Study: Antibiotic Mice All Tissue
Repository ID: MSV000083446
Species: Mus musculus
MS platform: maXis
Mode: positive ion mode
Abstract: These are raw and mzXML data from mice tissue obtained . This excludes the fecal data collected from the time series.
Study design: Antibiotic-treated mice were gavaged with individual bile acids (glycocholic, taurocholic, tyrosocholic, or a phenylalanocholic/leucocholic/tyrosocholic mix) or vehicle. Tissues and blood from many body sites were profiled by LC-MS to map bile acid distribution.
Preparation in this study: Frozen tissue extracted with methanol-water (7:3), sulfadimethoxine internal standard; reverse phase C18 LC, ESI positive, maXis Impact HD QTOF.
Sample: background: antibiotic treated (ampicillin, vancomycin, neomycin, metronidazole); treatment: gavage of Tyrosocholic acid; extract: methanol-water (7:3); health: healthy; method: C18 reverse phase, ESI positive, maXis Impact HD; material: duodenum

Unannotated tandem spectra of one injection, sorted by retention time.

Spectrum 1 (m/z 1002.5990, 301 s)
464.2807 = 1000 | 465.2843 = 328 | 466.2813 = 93 | 482.2923 = 342 | 483.2952 = 108 | 484.2931 = 38 | 500.3009 = 77 | 501.3034 = 26 | 999.6086 = 26 | 1000.5955 = 22

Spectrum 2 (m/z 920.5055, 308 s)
119.0876 = 87 | 136.0798 = 64 | 143.0590 = 53 | 165.0871 = 65 | 169.1348 = 57 | 213.0822 = 59 | 215.1003 = 57 | 223.1089 = 63 | 229.1530 = 95 | 230.1124 = 1000 | 231.1164 = 58 | 235.1393 = 54 | 258.1362 = 80 | 262.0786 = 60 | 279.0891 = 52 | 301.1507 = 367 | 302.1517 = 88 | 303.1576 = 77 | 325.0961 = 57 | 345.6754 = 62 | 357.1631 = 90 | 411.2011 = 53 | 462.2404 = 51 | 464.2763 = 70 | 471.2475 = 58 | 472.2257 = 58 | 481.2955 = 57 | 489.2648 = 61 | 503.3010 = 55 | 504.2963 = 76 | 538.3148 = 67 | 561.3251 = 54 | 578.2846 = 77 | 589.3132 = 69 | 785.4395 = 56 | 791.3848 = 53

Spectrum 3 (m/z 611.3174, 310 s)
86.0967 = 85 | 129.0992 = 178 | 136.0735 = 87 | 137.0788 = 47 | 141.1050 = 49 | 143.1178 = 48 | 162.0968 = 76 | 164.0617 = 51 | 167.0880 = 56 | 173.1279 = 109 | 179.0505 = 46 | 180.1064 = 51 | 189.0911 = 68 | 201.1222 = 1000 | 202.1253 = 50 | 213.1586 = 68 | 215.1320 = 53 | 217.0797 = 52 | 217.1375 = 51 | 229.1201 = 174 | 231.1647 = 48 | 260.1357 = 81 | 263.1387 = 106 | 269.1652 = 47 | 273.2171 = 53 | 299.1081 = 49 | 330.1638 = 71 | 335.1335 = 47 | 380.1387 = 115 | 437.1667 = 51 | 462.2705 = 93 | 470.2543 = 52 | 540.2846 = 86 | 576.1351 = 51 | 591.2521 = 63 | 596.2567 = 54

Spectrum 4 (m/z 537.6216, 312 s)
106.0474 = 76 | 129.1003 = 91 | 136.0729 = 142 | 140.0855 = 69 | 141.1070 = 95 | 142.1104 = 100 | 148.0041 = 249 | 156.0969 = 107 | 171.1054 = 78 | 183.1197 = 66 | 184.0665 = 138 | 199.1779 = 81 | 200.1399 = 79 | 201.1223 = 1000 | 203.1707 = 70 | 217.0837 = 90 | 229.1133 = 150 | 231.1845 = 68 | 233.1006 = 85 | 243.1337 = 91 | 250.1003 = 66 | 251.0994 = 77 | 348.0968 = 84 | 379.2899 = 93 | 380.1409 = 162 | 413.2697 = 116 | 462.2613 = 83 | 463.2629 = 89 | 464.2570 = 78 | 484.2560 = 102 | 494.7557 = 68 | 502.2648 = 311 | 502.3623 = 133 | 504.3081 = 67 | 520.2641 = 119 | 522.2751 = 67

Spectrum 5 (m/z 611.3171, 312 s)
86.0961 = 95 | 104.0547 = 58 | 129.1011 = 218 | 133.0621 = 88 | 136.0754 = 130 | 143.1204 = 62 | 145.0644 = 65 | 156.1026 = 58 | 173.1289 = 216 | 177.0528 = 57 | 186.1276 = 57 | 188.9000 = 59 | 199.1020 = 59 | 201.0842 = 76 | 201.1234 = 1000 | 202.1268 = 129 | 217.0762 = 62 | 217.1308 = 65 | 227.0937 = 79 | 227.1123 = 65 | 229.1148 = 208 | 229.1482 = 78 | 245.0748 = 57 | 260.1364 = 74 | 261.1581 = 59 | 265.1817 = 60 | 277.1559 = 98 | 281.0448 = 62 | 373.2258 = 69 | 380.1500 = 93 | 403.1953 = 61 | 413.2102 = 67 | 459.1983 = 57 | 480.3054 = 64 | 498.2966 = 79 | 607.2640 = 58

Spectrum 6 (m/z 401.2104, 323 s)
80.0502 = 57 | 85.0107 = 49 | 93.0597 = 45 | 96.0429 = 49 | 109.0515 = 42 | 111.0828 = 53 | 116.0118 = 60 | 122.0624 = 154 | 129.1045 = 49 | 134.0341 = 42 | 137.0594 = 42 | 139.0258 = 55 | 140.0093 = 47 | 158.0572 = 44 | 162.0939 = 45 | 179.1322 = 52 | 186.0736 = 45 | 204.1760 = 66 | 205.1752 = 45 | 218.1883 = 49 | 222.1851 = 1000 | 223.1887 = 205 | 226.1685 = 44 | 229.9200 = 74 | 231.0580 = 45 | 234.1827 = 64 | 239.1450 = 189 | 240.1971 = 130 | 246.1853 = 50 | 247.1939 = 51 | 252.1764 = 64 | 262.1791 = 339 | 274.1812 = 46 | 280.1718 = 375 | 281.1645 = 55 | 308.1695 = 82

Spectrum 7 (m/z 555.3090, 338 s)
85.0303 = 57 | 110.0704 = 55 | 120.0820 = 149 | 130.0862 = 83 | 132.0784 = 48 | 136.0686 = 62 | 139.0757 = 50 | 143.1181 = 44 | 144.0894 = 53 | 146.0295 = 44 | 159.1134 = 132 | 166.0871 = 64 | 173.0641 = 43 | 179.1099 = 63 | 187.1072 = 162 | 203.1789 = 124 | 213.1493 = 69 | 241.1412 = 44 | 243.1382 = 68 | 249.1839 = 72 | 267.1768 = 59 | 277.1310 = 45 | 294.1428 = 43 | 311.1958 = 45 | 323.2695 = 47 | 333.2055 = 293 | 334.2092 = 66 | 379.2937 = 70 | 395.2992 = 54 | 426.2811 = 48 | 427.2621 = 86 | 439.2147 = 44 | 497.2278 = 45 | 504.3127 = 167 | 538.2667 = 53 | 555.3087 = 1000

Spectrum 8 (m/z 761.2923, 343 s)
101.0727 = 31 | 129.0986 = 39 | 142.1022 = 27 | 159.0859 = 35 | 173.0841 = 24 | 187.1030 = 23 | 215.1458 = 21 | 227.0983 = 29 | 242.1961 = 20 | 299.1346 = 1000 | 300.1377 = 209 | 301.1452 = 33 | 475.1648 = 309 | 476.1677 = 79 | 477.1665 = 29

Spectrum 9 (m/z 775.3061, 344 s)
84.0795 = 51 | 87.0513 = 65 | 104.0701 = 45 | 127.0852 = 40 | 136.0743 = 60 | 138.0444 = 39 | 145.0954 = 41 | 171.0533 = 41 | 171.1103 = 57 | 183.1069 = 41 | 205.1260 = 38 | 221.0832 = 40 | 227.0999 = 53 | 229.1190 = 62 | 229.1510 = 108 | 244.1265 = 51 | 293.1068 = 41 | 299.1384 = 80 | 301.1182 = 40 | 313.1147 = 65 | 313.1495 = 1000 | 314.1498 = 278 | 315.1600 = 59 | 346.1975 = 41 | 380.6983 = 59 | 385.1913 = 63 | 411.2725 = 52 | 443.2646 = 44 | 462.2821 = 41 | 463.1803 = 57 | 475.1740 = 125 | 499.2535 = 48 | 506.2792 = 41 | 599.2771 = 45 | 644.0283 = 51 | 713.3173 = 40

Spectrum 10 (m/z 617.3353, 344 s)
86.0979 = 584 | 114.0852 = 306 | 118.0866 = 457 | 129.0977 = 575 | 130.0688 = 274 | 132.0759 = 311 | 135.0049 = 260 | 144.0607 = 260 | 147.1085 = 283 | 165.0808 = 288 | 166.0516 = 279 | 169.0945 = 329 | 171.1128 = 420 | 187.1392 = 466 | 197.1308 = 292 | 201.0824 = 279 | 201.1218 = 1000 | 203.0474 = 279 | 211.1298 = 288 | 215.1361 = 420 | 216.1331 = 288 | 219.0686 = 260 | 227.1749 = 265 | 243.1489 = 292 | 244.1572 = 265 | 245.1174 = 329 | 313.1235 = 274 | 348.2059 = 315 | 370.2986 = 283 | 615.1754 = 306

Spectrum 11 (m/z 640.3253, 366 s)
86.0918 = 41 | 95.0831 = 28 | 101.1067 = 23 | 104.0494 = 30 | 107.0592 = 21 | 109.0982 = 35 | 109.8600 = 22 | 110.0647 = 28 | 111.0764 = 33 | 111.1195 = 35 | 116.0601 = 30 | 120.0784 = 30 | 121.0978 = 22 | 147.1112 = 34 | 161.1232 = 36 | 173.0853 = 26 | 187.1121 = 29 | 188.0863 = 142 | 206.0969 = 35 | 215.1282 = 30 | 220.0326 = 174 | 225.0982 = 28 | 240.1349 = 22 | 243.1075 = 32 | 243.1253 = 36 | 245.0975 = 21 | 245.2108 = 26 | 263.2329 = 44 | 268.0510 = 86 | 286.9882 = 58 | 304.0755 = 28 | 337.2668 = 1000 | 338.2702 = 123 | 361.2728 = 21 | 443.2422 = 25 | 473.1865 = 25

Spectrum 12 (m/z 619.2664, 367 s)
110.1105 = 45 | 129.0999 = 95 | 130.0510 = 42 | 136.0693 = 64 | 168.0035 = 43 | 208.9636 = 56 | 214.1258 = 53 | 231.0904 = 62 | 243.9345 = 49 | 258.0947 = 55 | 269.9294 = 51 | 283.0125 = 248 | 289.9319 = 48 | 292.9198 = 53 | 329.9522 = 61 | 331.9461 = 105 | 336.9453 = 50 | 337.2602 = 90 | 351.9505 = 127 | 352.9340 = 59 | 353.9522 = 65 | 361.2722 = 97 | 393.9629 = 303 | 413.9664 = 115 | 415.9638 = 104 | 455.9781 = 281 | 457.9800 = 66 | 475.9823 = 186 | 477.9801 = 495 | 478.9612 = 71 | 539.9959 = 1000 | 540.9869 = 61 | 558.0081 = 318 | 558.1662 = 61 | 616.1735 = 65 | 619.2697 = 54

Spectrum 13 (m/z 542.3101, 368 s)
86.0959 = 74 | 91.0502 = 27 | 104.1047 = 147 | 105.1106 = 23 | 109.0985 = 56 | 115.0521 = 24 | 124.9953 = 66 | 129.0944 = 21 | 146.9762 = 171 | 182.0852 = 24 | 184.0690 = 1000 | 185.0749 = 55 | 211.1953 = 23 | 240.2159 = 30 | 241.0760 = 24 | 297.1104 = 23 | 335.2075 = 20 | 335.2426 = 89 | 382.2560 = 30 | 411.2431 = 21 | 481.2153 = 300 | 482.2254 = 100 | 540.2689 = 25

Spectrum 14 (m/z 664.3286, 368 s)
86.0965 = 100 | 119.0809 = 113 | 131.0839 = 119 | 133.0952 = 64 | 152.0617 = 57 | 153.0672 = 47 | 159.1122 = 51 | 171.0964 = 48 | 181.1183 = 57 | 183.0830 = 60 | 188.0842 = 59 | 188.0952 = 83 | 189.0962 = 61 | 200.1352 = 54 | 202.1616 = 63 | 203.0825 = 47 | 220.0331 = 203 | 221.1264 = 70 | 241.1083 = 59 | 251.0885 = 54 | 255.1520 = 49 | 268.0600 = 142 | 269.2148 = 135 | 286.0587 = 93 | 286.9783 = 82 | 311.1985 = 63 | 326.0463 = 51 | 361.2654 = 1000 | 362.1958 = 54 | 362.2686 = 197 | 363.2603 = 58 | 371.2437 = 54 | 426.2595 = 47 | 470.2116 = 96 | 520.2504 = 55 | 622.0111 = 104

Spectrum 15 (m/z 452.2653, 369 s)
107.0868 = 55 | 119.0433 = 41 | 120.0680 = 57 | 123.1133 = 47 | 123.9898 = 53 | 124.1045 = 49 | 146.0170 = 45 | 147.9109 = 44 | 217.1943 = 47 | 219.2051 = 58 | 237.2153 = 63 | 255.2027 = 39 | 272.2064 = 39 | 277.2155 = 40 | 280.1955 = 43 | 280.2579 = 265 | 293.2075 = 43 | 311.1713 = 74 | 311.2518 = 1000 | 312.2500 = 130 | 313.2499 = 39

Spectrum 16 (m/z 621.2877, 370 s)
121.0975 = 61 | 126.0162 = 75 | 129.0473 = 92 | 145.0869 = 73 | 151.0723 = 70 | 203.1681 = 93 | 204.9590 = 91 | 245.9204 = 78 | 269.9173 = 96 | 283.0073 = 258 | 289.9493 = 82 | 290.9061 = 73 | 331.9604 = 81 | 337.2516 = 107 | 349.9494 = 76 | 351.9562 = 67 | 353.9789 = 104 | 361.2660 = 139 | 393.9004 = 97 | 393.9430 = 368 | 395.9502 = 65 | 395.9749 = 98 | 413.9585 = 150 | 414.0540 = 64 | 415.9442 = 179 | 415.9912 = 75 | 416.9534 = 98 | 443.3110 = 62 | 455.9649 = 211 | 457.9878 = 106 | 475.9918 = 245 | 477.9763 = 601 | 478.9651 = 99 | 539.9929 = 1000 | 540.9944 = 181 | 557.9893 = 337

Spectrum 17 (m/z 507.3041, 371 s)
83.0832 = 42 | 93.0711 = 64 | 95.0387 = 57 | 101.1048 = 47 | 104.1022 = 118 | 120.0754 = 102 | 124.9916 = 83 | 133.0998 = 62 | 135.1149 = 83 | 147.0848 = 58 | 150.1315 = 55 | 169.0569 = 42 | 175.1436 = 43 | 184.0699 = 1000 | 185.1317 = 57 | 186.0738 = 44 | 193.0888 = 57 | 221.0778 = 42 | 227.1049 = 47 | 237.2041 = 47 | 245.0998 = 47 | 335.2522 = 69 | 337.2619 = 62 | 394.0632 = 44 | 405.2423 = 45

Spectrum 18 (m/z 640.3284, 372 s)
95.0826 = 35 | 106.0605 = 23 | 121.0992 = 26 | 122.0559 = 104 | 124.0731 = 44 | 134.0585 = 52 | 140.0665 = 160 | 152.0660 = 188 | 153.0677 = 24 | 165.0863 = 50 | 170.0759 = 80 | 188.0866 = 564 | 189.0868 = 31 | 202.0237 = 20 | 206.0971 = 100 | 220.0325 = 122 | 294.0649 = 87 | 324.0812 = 23 | 337.2642 = 1000 | 338.2694 = 197 | 339.2677 = 23 | 361.2614 = 26 | 461.1888 = 24 | 538.2798 = 102 | 539.2817 = 28 | 556.2917 = 141 | 557.2942 = 42 | 568.2918 = 26 | 587.3101 = 21 | 604.3062 = 29

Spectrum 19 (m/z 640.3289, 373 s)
105.0695 = 24 | 106.0594 = 47 | 109.0978 = 54 | 110.0599 = 25 | 122.0564 = 130 | 140.0667 = 172 | 141.0714 = 26 | 152.0654 = 105 | 153.0690 = 29 | 165.0680 = 24 | 170.0746 = 70 | 188.0856 = 531 | 189.0915 = 71 | 206.0944 = 101 | 220.0279 = 143 | 221.0344 = 31 | 261.0286 = 32 | 265.0067 = 27 | 276.0580 = 56 | 283.0171 = 60 | 286.9893 = 26 | 294.0595 = 88 | 335.0682 = 41 | 337.2643 = 1000 | 338.2678 = 239 | 339.2716 = 27 | 356.2078 = 24 | 361.2733 = 44 | 461.1749 = 24 | 463.2085 = 33 | 481.2165 = 28 | 538.2795 = 79 | 539.2988 = 33 | 556.2932 = 177 | 557.3035 = 49 | 605.3071 = 26

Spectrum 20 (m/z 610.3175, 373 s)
102.0529 = 45 | 104.1029 = 85 | 120.0748 = 59 | 129.0978 = 54 | 132.0238 = 45 | 133.0983 = 43 | 136.0678 = 52 | 140.0694 = 47 | 142.0056 = 44 | 147.1155 = 69 | 154.0227 = 49 | 155.0077 = 78 | 158.0790 = 112 | 161.1289 = 75 | 167.0656 = 53 | 173.0809 = 65 | 176.0876 = 93 | 179.1383 = 53 | 184.0612 = 58 | 197.1535 = 46 | 203.1753 = 46 | 220.0340 = 183 | 231.0838 = 52 | 261.2246 = 45 | 275.1431 = 45 | 287.9811 = 47 | 337.2083 = 66 | 337.2650 = 1000 | 338.2699 = 248 | 339.2721 = 82 | 397.3144 = 46 | 399.3145 = 134 | 400.3129 = 70 | 413.1462 = 45 | 426.3800 = 49 | 544.3430 = 45

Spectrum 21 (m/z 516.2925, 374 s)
86.0944 = 110 | 104.1044 = 915 | 105.1044 = 59 | 121.0974 = 24 | 124.9952 = 45 | 135.1137 = 55 | 141.0656 = 25 | 146.9784 = 539 | 147.9841 = 22 | 163.0090 = 27 | 164.9868 = 25 | 176.9928 = 40 | 184.0693 = 958 | 185.0731 = 57 | 211.1942 = 24 | 216.9682 = 28 | 219.2028 = 23 | 230.1074 = 49 | 240.0847 = 20 | 268.2165 = 28 | 311.1839 = 27 | 311.2517 = 334 | 312.2517 = 77 | 319.2358 = 31 | 335.2504 = 30 | 337.2510 = 23 | 413.1961 = 45 | 457.2203 = 1000 | 458.2216 = 356 | 459.2189 = 34 | 462.2742 = 22 | 516.2866 = 43

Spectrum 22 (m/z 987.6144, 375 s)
104.1040 = 109 | 120.0764 = 28 | 184.0673 = 89 | 240.1384 = 20 | 357.1228 = 21 | 476.2985 = 38 | 494.3124 = 1000 | 495.3133 = 197 | 496.3247 = 45 | 516.2891 = 74 | 517.2969 = 28 | 597.4192 = 35 | 987.6208 = 121

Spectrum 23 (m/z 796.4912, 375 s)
86.0985 = 64 | 104.1053 = 451 | 110.0691 = 23 | 113.0704 = 25 | 120.0812 = 39 | 129.1003 = 108 | 136.0743 = 45 | 167.0779 = 27 | 171.1082 = 23 | 219.1049 = 26 | 223.1047 = 21 | 225.1227 = 28 | 457.2159 = 546 | 458.2231 = 106 | 459.2163 = 24 | 516.2912 = 1000 | 517.2918 = 342 | 518.3040 = 85

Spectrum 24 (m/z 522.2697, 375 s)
84.0726 = 123 | 86.0917 = 58 | 95.0821 = 74 | 102.0752 = 80 | 104.1041 = 142 | 107.0810 = 59 | 126.0056 = 53 | 145.0974 = 71 | 147.0806 = 54 | 147.1086 = 168 | 163.1465 = 90 | 171.1102 = 63 | 173.0150 = 58 | 177.1218 = 60 | 184.0687 = 1000 | 185.0763 = 123 | 240.1331 = 62 | 252.1254 = 53 | 255.9937 = 55 | 313.0659 = 53 | 337.2185 = 73 | 337.2640 = 431 | 338.2749 = 146 | 350.2572 = 81 | 370.1741 = 75 | 454.1407 = 61 | 461.2505 = 57 | 476.3005 = 63 | 477.3156 = 63 | 494.2930 = 61 | 501.3127 = 59

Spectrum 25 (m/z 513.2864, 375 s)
86.0924 = 54 | 104.1040 = 643 | 125.0939 = 30 | 129.1038 = 26 | 146.9804 = 177 | 155.0751 = 27 | 159.0565 = 25 | 159.0762 = 64 | 169.0252 = 26 | 170.0420 = 24 | 173.1366 = 29 | 177.0815 = 66 | 184.0573 = 25 | 208.0565 = 29 | 211.1959 = 65 | 224.0929 = 27 | 228.1272 = 23 | 230.1063 = 53 | 240.0858 = 42 | 246.1777 = 23 | 287.1475 = 25 | 311.2372 = 40 | 312.1881 = 26 | 337.2483 = 37 | 385.1783 = 23 | 387.2613 = 26 | 398.2853 = 24 | 432.1815 = 23 | 436.1313 = 31 | 457.2228 = 1000 | 458.2300 = 46 | 458.2723 = 41 | 462.2463 = 42 | 462.2795 = 39 | 476.3061 = 28 | 483.7450 = 31

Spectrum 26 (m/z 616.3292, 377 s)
112.0828 = 55 | 120.0812 = 96 | 122.0597 = 58 | 125.1357 = 71 | 129.1015 = 167 | 132.0835 = 58 | 152.0687 = 212 | 165.1036 = 71 | 176.9851 = 51 | 188.0924 = 168 | 189.0802 = 75 | 198.1282 = 50 | 203.1352 = 54 | 205.1989 = 57 | 215.1954 = 51 | 219.2111 = 68 | 221.0377 = 81 | 229.1105 = 57 | 229.1891 = 50 | 239.2247 = 99 | 240.2299 = 73 | 257.1655 = 64 | 257.2423 = 50 | 263.2410 = 68 | 268.0470 = 67 | 313.2289 = 51 | 313.2642 = 1000 | 314.2650 = 158 | 337.2611 = 148 | 338.2711 = 58 | 364.2443 = 52 | 389.1872 = 60 | 394.1789 = 60 | 439.2103 = 71 | 443.3183 = 71 | 494.3252 = 52

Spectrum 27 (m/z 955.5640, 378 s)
184.0646 = 26 | 216.0622 = 43 | 306.2707 = 27 | 337.2700 = 1000 | 338.2707 = 186 | 357.1534 = 24 | 443.1767 = 21 | 478.2878 = 320 | 479.2924 = 50 | 502.2769 = 24

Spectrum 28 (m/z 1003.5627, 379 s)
111.0921 = 59 | 120.0789 = 142 | 129.1069 = 67 | 133.0999 = 66 | 174.1336 = 58 | 185.0933 = 57 | 186.0845 = 67 | 196.0566 = 57 | 199.1138 = 58 | 200.0966 = 58 | 201.1182 = 94 | 238.1117 = 59 | 241.2396 = 56 | 242.1053 = 87 | 244.0996 = 60 | 271.1476 = 60 | 337.2728 = 123 | 361.2657 = 1000 | 362.2763 = 366 | 385.2701 = 183 | 386.2720 = 149 | 403.2193 = 63 | 405.1762 = 66 | 444.2044 = 71 | 478.2896 = 78 | 494.3123 = 93 | 500.2660 = 83 | 502.2827 = 387 | 503.2888 = 135 | 507.2274 = 62 | 516.2865 = 106 | 517.2278 = 62 | 522.2770 = 128 | 526.2902 = 69 | 548.2834 = 68 | 999.7166 = 65

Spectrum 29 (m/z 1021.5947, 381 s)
104.1049 = 72 | 184.0708 = 896 | 185.0720 = 80 | 215.1026 = 27 | 229.1470 = 21 | 313.1762 = 22 | 334.1435 = 23 | 337.2673 = 70 | 340.1660 = 24 | 372.1464 = 31 | 376.1445 = 33 | 383.3109 = 25 | 417.2388 = 22 | 478.2805 = 83 | 479.2739 = 24 | 483.2417 = 120 | 483.3274 = 24 | 484.2422 = 26 | 500.2562 = 23 | 504.2959 = 51 | 520.2343 = 23 | 520.3270 = 711 | 521.3339 = 135 | 541.7873 = 27 | 542.3109 = 1000 | 543.2010 = 31 | 543.2697 = 21 | 543.3114 = 309 | 544.3275 = 152 | 545.2905 = 33 | 545.3259 = 59 | 546.1619 = 25 | 1017.1414 = 24

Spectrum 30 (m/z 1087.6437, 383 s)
104.1108 = 26 | 184.0692 = 1000 | 185.0734 = 72 | 186.0762 = 24 | 198.0854 = 26 | 337.2691 = 29 | 357.1277 = 25 | 478.2810 = 33 | 502.2739 = 33 | 502.3119 = 22 | 520.3339 = 327 | 521.3286 = 64 | 524.2691 = 24 | 526.2983 = 25 | 542.3082 = 124 | 543.3191 = 27 | 544.3281 = 644 | 545.2789 = 28 | 545.3303 = 250 | 546.3253 = 33 | 566.3121 = 183 | 567.3282 = 46 | 568.3282 = 314 | 569.3260 = 52 | 586.3398 = 33 | 590.3176 = 58 | 591.3322 = 27 | 1085.6334 = 34 | 1087.6351 = 191

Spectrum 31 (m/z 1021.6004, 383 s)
184.0685 = 1000 | 185.0658 = 49 | 478.2830 = 32 | 494.2911 = 21 | 494.3259 = 24 | 502.3047 = 27 | 520.3152 = 424 | 521.3373 = 123 | 524.2488 = 29 | 542.2868 = 43 | 543.3026 = 35 | 544.3250 = 641 | 545.3172 = 212 | 546.2537 = 31 | 546.3252 = 34 | 548.2451 = 24 | 568.2701 = 25 | 568.3320 = 24 | 569.3149 = 24 | 590.2949 = 21

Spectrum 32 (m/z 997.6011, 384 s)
86.0903 = 31 | 152.0619 = 28 | 155.0785 = 31 | 184.0697 = 1000 | 185.0787 = 57 | 244.0838 = 34 | 246.0917 = 34 | 268.1651 = 29 | 278.1738 = 44 | 311.2493 = 29 | 313.2603 = 46 | 337.2731 = 29 | 361.2563 = 39 | 388.1875 = 30 | 478.2617 = 75 | 482.3304 = 40 | 484.2815 = 41 | 494.3075 = 85 | 495.3304 = 47 | 496.3272 = 28 | 500.2494 = 52 | 502.2833 = 144 | 508.2450 = 34 | 518.2405 = 28 | 520.3251 = 747 | 521.3266 = 281 | 522.3309 = 28 | 523.7198 = 35 | 524.2639 = 51 | 526.2722 = 29 | 544.3312 = 115 | 545.3394 = 101 | 566.3090 = 110 | 567.3069 = 46 | 568.3055 = 70 | 568.3442 = 47

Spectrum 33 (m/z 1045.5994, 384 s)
184.0698 = 1000 | 185.0706 = 64 | 337.2712 = 25 | 478.2918 = 43 | 507.2328 = 27 | 520.3317 = 214 | 521.3282 = 76 | 524.2642 = 26 | 526.2853 = 32 | 542.3129 = 108 | 544.3291 = 626 | 545.3326 = 285 | 546.3343 = 64 | 548.2581 = 31 | 566.3156 = 77 | 567.2957 = 26 | 568.3327 = 348 | 569.3251 = 114 | 570.3252 = 24 | 590.3219 = 25

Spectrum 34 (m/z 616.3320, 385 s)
85.0303 = 20 | 106.0616 = 41 | 116.0707 = 21 | 122.0562 = 88 | 134.0570 = 46 | 140.0669 = 73 | 141.0566 = 21 | 152.0675 = 211 | 154.1460 = 21 | 165.1596 = 40 | 170.0732 = 122 | 171.0841 = 22 | 188.0871 = 671 | 189.0920 = 95 | 206.0962 = 174 | 220.0300 = 182 | 247.1340 = 25 | 257.2424 = 45 | 276.0647 = 51 | 286.9696 = 45 | 292.1445 = 23 | 294.0610 = 89 | 313.1997 = 35 | 313.2643 = 1000 | 314.2693 = 181 | 315.2687 = 26 | 347.1721 = 21 | 437.1860 = 47 | 439.2068 = 25 | 514.1501 = 21 | 514.2869 = 120 | 532.2946 = 185 | 533.2946 = 33 | 563.3171 = 42

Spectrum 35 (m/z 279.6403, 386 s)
86.0845 = 48 | 104.1037 = 274 | 107.0836 = 34 | 109.0991 = 39 | 112.9868 = 202 | 121.0966 = 32 | 124.9975 = 175 | 130.9966 = 78 | 135.1079 = 36 | 136.9228 = 82 | 147.1165 = 33 | 149.0114 = 48 | 154.9369 = 109 | 162.9429 = 180 | 163.0081 = 67 | 164.9986 = 34 | 167.0123 = 35 | 172.9423 = 40 | 180.9554 = 109 | 181.0242 = 72 | 184.0677 = 1000 | 185.0648 = 65 | 186.0652 = 35 | 190.9569 = 85 | 192.9522 = 123 | 198.9464 = 55 | 198.9631 = 67 | 205.9559 = 77 | 207.9998 = 48 | 210.9635 = 112 | 216.9716 = 223 | 218.0475 = 38 | 219.0523 = 37 | 224.0373 = 36 | 228.9716 = 154 | 258.0377 = 38

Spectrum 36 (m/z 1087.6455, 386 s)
104.1042 = 131 | 184.0677 = 119 | 502.3123 = 22 | 520.3264 = 1000 | 521.3288 = 254 | 522.3313 = 62 | 542.3077 = 96 | 543.3133 = 30 | 544.3214 = 74 | 545.3245 = 25 | 566.3072 = 61 | 568.3250 = 834 | 569.3273 = 274 | 570.3370 = 48 | 623.4197 = 31 | 1087.6453 = 367

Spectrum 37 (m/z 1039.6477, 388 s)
104.1046 = 60 | 184.0684 = 48 | 502.3169 = 25 | 520.3267 = 1000 | 521.3307 = 260 | 522.3350 = 46 | 623.4240 = 33 | 1039.6506 = 313

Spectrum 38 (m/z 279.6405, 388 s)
95.0833 = 148 | 98.9821 = 68 | 104.1026 = 265 | 105.0918 = 66 | 107.0826 = 89 | 110.9735 = 61 | 112.9614 = 48 | 112.9858 = 208 | 113.9887 = 50 | 121.0692 = 52 | 121.0939 = 74 | 124.9971 = 158 | 135.9174 = 47 | 136.9282 = 98 | 149.0094 = 77 | 151.0437 = 52 | 154.9381 = 189 | 162.9478 = 148 | 172.9479 = 130 | 180.9516 = 150 | 181.0202 = 77 | 184.0686 = 1000 | 184.9505 = 49 | 189.9365 = 49 | 190.9571 = 179 | 192.9507 = 246 | 198.9601 = 209 | 210.9543 = 80 | 216.9181 = 63 | 216.9743 = 185 | 228.9377 = 53 | 228.9723 = 235 | 240.0303 = 55 | 240.0900 = 211 | 247.0788 = 50 | 258.0293 = 51

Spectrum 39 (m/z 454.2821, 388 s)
81.0685 = 69 | 85.0978 = 35 | 95.0822 = 118 | 96.0858 = 35 | 109.0990 = 108 | 110.1041 = 34 | 123.1075 = 39 | 124.0151 = 21 | 136.9281 = 21 | 137.1271 = 42 | 139.1073 = 29 | 155.1444 = 21 | 173.0121 = 22 | 187.1726 = 29 | 216.0596 = 23 | 221.2320 = 31 | 239.2326 = 140 | 257.2407 = 179 | 258.2426 = 62 | 282.2719 = 126 | 283.2761 = 45 | 311.2500 = 20 | 312.7344 = 21 | 313.2687 = 1000 | 314.2730 = 206 | 315.2635 = 31

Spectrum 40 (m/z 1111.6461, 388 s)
104.1033 = 504 | 105.1064 = 55 | 184.0650 = 145 | 216.0472 = 42 | 313.2629 = 94 | 337.2665 = 68 | 428.3177 = 44 | 454.2863 = 61 | 483.2437 = 113 | 488.1768 = 44 | 507.2281 = 65 | 520.3270 = 356 | 521.3275 = 136 | 522.3347 = 55 | 542.2573 = 109 | 542.3055 = 709 | 543.3094 = 135 | 544.2548 = 57 | 544.3265 = 1000 | 545.3296 = 348 | 550.3110 = 44 | 558.3393 = 48 | 566.3057 = 502 | 567.3185 = 242 | 568.3265 = 690 | 569.3176 = 163 | 570.3348 = 53 | 582.3520 = 68 | 590.2516 = 41 | 590.3043 = 478 | 591.3099 = 43 | 649.4247 = 41 | 1084.8928 = 51 | 1108.3718 = 47 | 1109.6499 = 129 | 1111.6600 = 242
